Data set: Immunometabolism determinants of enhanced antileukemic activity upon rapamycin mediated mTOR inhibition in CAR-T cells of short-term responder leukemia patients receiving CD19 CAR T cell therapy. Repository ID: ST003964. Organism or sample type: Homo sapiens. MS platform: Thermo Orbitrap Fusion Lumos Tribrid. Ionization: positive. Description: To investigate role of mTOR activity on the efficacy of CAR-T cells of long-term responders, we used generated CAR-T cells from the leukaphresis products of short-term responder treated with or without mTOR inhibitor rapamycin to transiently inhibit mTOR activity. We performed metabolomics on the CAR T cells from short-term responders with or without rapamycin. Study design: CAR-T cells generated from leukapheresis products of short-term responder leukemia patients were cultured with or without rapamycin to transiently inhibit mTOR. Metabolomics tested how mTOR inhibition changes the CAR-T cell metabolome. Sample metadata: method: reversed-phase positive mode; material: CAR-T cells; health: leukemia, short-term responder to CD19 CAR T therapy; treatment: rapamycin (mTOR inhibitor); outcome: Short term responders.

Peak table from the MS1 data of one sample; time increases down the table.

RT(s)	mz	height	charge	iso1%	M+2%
894	101.509	5.0e5	-	-	-
894	531.278	4.8e5	-	-	-
894	371.206	4.5e5	-	-	-
894	277.180	4.5e5	-	-	-
894	111.044	4.3e5	-	-	-
894	313.201	4.1e5	-	-	-
895	403.233	1.3e6	-	-	-
895	572.335	7.0e5	-	-	-
895	820.599	5.1e5	-	-	-
895	299.186	4.9e5	-	-	-
895	705.581	3.8e5	-	-	-
895	776.561	1.0e6	-	-	-
895	463.341	4.6e5	-	-	-
895	534.327	4.6e5	-	-	-
895	214.253	4.2e5	-	-	-
895	532.421	4.1e5	-	-	-
895	531.408	4.0e5	-	-	-
895	628.539	3.6e5	-	-	-
896	223.064	1.2e6	-	-	-
896	281.051	5.8e5	-	-	-
896	481.279	5.2e5	-	-	-
896	309.131	5.0e5	-	-	-
896	353.269	4.4e5	-	-	-
896	542.405	4.1e5	-	-	-
896	347.294	4.0e5	-	-	-
896	366.212	3.9e5	-	-	-
896	393.229	3.4e5	-	-	-
896	146.977	3.4e5	-	-	-
896	521.118	1.5e6	1	44	-
896	732.547	1.4e6	1	37	-
896	679.448	1.4e6	1	39	-
896	556.155	1.4e6	-	-	-
896	558.319	1.2e6	-	-	-
896	299.062	8.3e5	-	-	-
896	696.475	7.1e5	-	-	-
896	356.070	5.2e5	-	-	-
896	155.070	3.9e5	-	-	-
897	248.059	6.7e5	-	-	-
897	149.623	6.0e5	-	-	-
897	417.300	4.9e5	-	-	-
897	335.258	4.3e5	-	-	-
897	453.210	4.0e5	-	-	-
897	297.083	3.5e5	-	-	-
898	465.284	4.7e5	-	-	-
898	152.107	3.7e5	-	-	-
898	407.243	3.5e5	-	-	-
898	329.196	5.8e5	-	-	-
898	407.316	5.6e5	-	-	-
898	726.544	5.2e5	-	-	-
898	191.143	4.7e5	-	-	-
899	688.521	1.8e6	1	42	-
899	552.337	6.2e5	-	-	-
899	515.283	5.7e5	-	-	-
899	367.248	4.8e5	-	-	-
899	295.116	4.1e5	-	-	-
899	112.520	4.1e5	-	-	-
899	143.959	3.6e5	-	-	-
899	706.453	7.6e5	-	-	-
899	435.347	6.6e5	-	-	-
899	498.416	5.8e5	-	-	-
899	335.221	5.1e5	-	-	-
899	446.311	4.4e5	-	-	-
899	405.336	4.4e5	-	-	-
899	177.091	4.2e5	-	-	-
899	475.340	4.0e5	-	-	-
900	811.604	8.0e5	-	-	-
900	752.558	7.5e5	-	-	-
900	407.352	6.9e5	-	-	-
900	650.406	6.8e5	-	-	-
900	770.561	6.2e5	-	-	-
900	314.196	6.2e5	-	-	-
900	367.284	6.1e5	-	-	-
900	430.280	5.8e5	-	-	-
900	551.327	5.4e5	-	-	-
900	497.236	4.5e5	-	-	-
900	493.351	3.9e5	-	-	-
900	794.569	3.5e5	-	-	-
901	423.237	6.5e5	-	-	-
901	363.326	5.8e5	-	-	-
901	488.394	4.8e5	-	-	-
901	229.143	4.1e5	-	-	-
901	149.615	8.8e5	-	-	-
901	353.157	8.3e5	-	-	-
901	299.186	6.4e5	-	-	-
901	421.331	6.1e5	-	-	-
901	485.273	6.0e5	-	-	-
901	283.190	6.0e5	-	-	-
901	486.379	5.7e5	-	-	-
901	167.070	5.6e5	-	-	-
901	171.149	5.3e5	-	-	-
901	557.294	5.1e5	-	-	-
901	169.122	4.8e5	-	-	-
901	393.300	4.7e5	-	-	-
901	362.254	4.5e5	-	-	-
901	525.305	4.0e5	-	-	-
901	471.258	3.9e5	-	-	-
901	516.426	3.6e5	-	-	-
902	419.314	8.4e5	-	-	-
902	149.611	7.4e5	-	-	-
902	221.117	6.7e5	-	-	-
902	471.220	5.6e5	-	-	-
902	383.168	5.6e5	-	-	-
902	179.143	5.6e5	-	-	-
902	416.228	4.8e5	-	-	-
902	185.117	4.7e5	-	-	-
902	391.284	4.1e5	-	-	-
902	442.389	5.7e5	-	-	-
902	165.127	4.7e5	-	-	-
902	450.306	4.6e5	-	-	-
902	417.210	4.3e5	-	-	-
902	478.265	3.8e5	-	-	-
902	491.373	3.7e5	-	-	-
902	444.332	3.6e5	-	-	-
903	239.149	8.5e5	-	-	-
903	413.179	5.4e5	-	-	-
903	481.279	5.3e5	-	-	-
903	283.263	4.7e5	-	-	-
903	172.956	4.5e5	-	-	-
903	539.283	4.5e5	-	-	-
903	423.200	4.3e5	-	-	-
903	152.107	4.1e5	-	-	-
903	325.274	3.9e5	-	-	-
903	397.331	1.7e6	-	-	-
903	414.358	9.7e5	-	-	-
903	529.262	4.8e5	-	-	-
903	323.258	4.7e5	-	-	-
903	464.249	4.6e5	-	-	-
903	145.101	4.0e5	-	-	-
903	530.405	3.8e5	-	-	-
904	649.402	1.2e6	-	-	-
904	363.311	6.9e5	-	-	-
904	339.142	6.4e5	-	-	-
904	376.197	5.3e5	-	-	-
904	269.211	5.1e5	-	-	-
904	484.400	4.9e5	-	-	-
904	302.160	4.8e5	-	-	-
904	366.212	3.8e5	-	-	-
904	281.211	3.7e5	-	-	-
904	468.281	3.6e5	-	-	-
905	502.317	1.6e6	1	46	-
905	425.253	9.1e5	-	-	-
905	530.348	8.9e5	-	-	-
905	671.360	8.4e5	-	-	-
905	100.014	4.9e5	-	-	-
905	323.295	6.5e5	-	-	-
905	550.323	5.9e5	-	-	-
905	541.299	5.2e5	-	-	-
906	395.316	7.1e5	-	-	-
906	415.233	5.8e5	-	-	-
906	407.352	5.5e5	-	-	-
906	456.280	4.6e5	-	-	-
906	446.239	4.0e5	-	-	-
906	428.337	7.7e5	-	-	-
906	458.275	4.6e5	-	-	-
906	336.238	4.2e5	-	-	-
906	203.143	4.1e5	-	-	-
907	409.331	1.2e6	-	-	-
907	138.995	6.0e5	-	-	-
907	496.312	5.6e5	-	-	-
907	158.154	5.0e5	-	-	-
907	456.368	4.8e5	-	-	-
907	197.154	4.3e5	-	-	-
907	180.102	4.1e5	-	-	-
907	287.149	3.8e5	-	-	-
908	251.047	1.1e6	-	-	-
908	440.374	6.6e5	-	-	-
908	832.584	5.8e5	-	-	-
908	528.426	5.8e5	-	-	-
908	549.524	5.2e5	-	-	-
908	363.219	5.0e5	-	-	-
908	416.338	4.9e5	-	-	-
908	372.238	4.9e5	-	-	-
908	628.194	4.3e5	-	-	-
908	194.118	4.1e5	-	-	-
908	242.248	6.4e5	-	-	-
908	276.180	4.3e5	-	-	-
909	423.347	1.1e6	-	-	-
909	565.567	1.0e6	-	-	-
909	333.315	8.5e5	-	-	-
909	365.305	5.6e5	-	-	-
909	474.270	5.2e5	-	-	-
909	361.310	5.1e5	-	-	-
909	454.389	6.5e5	-	-	-
909	1001.286	5.2e5	-	-	-
909	104.107	5.0e5	-	-	-
909	307.263	4.1e5	-	-	-
910	351.326	1.3e6	-	-	-
910	336.326	1.1e6	-	-	-
910	309.279	8.7e5	-	-	-
910	549.416	7.1e5	-	-	-
910	391.320	7.1e5	-	-	-
910	437.363	5.6e5	-	-	-
910	508.312	5.3e5	-	-	-
910	453.210	5.2e5	-	-	-
910	520.312	4.8e5	-	-	-
910	400.342	4.3e5	-	-	-
910	211.097	3.7e5	-	-	-
911	363.311	8.2e5	-	-	-
911	284.911	6.0e5	-	-	-
911	319.194	3.4e5	-	-	-
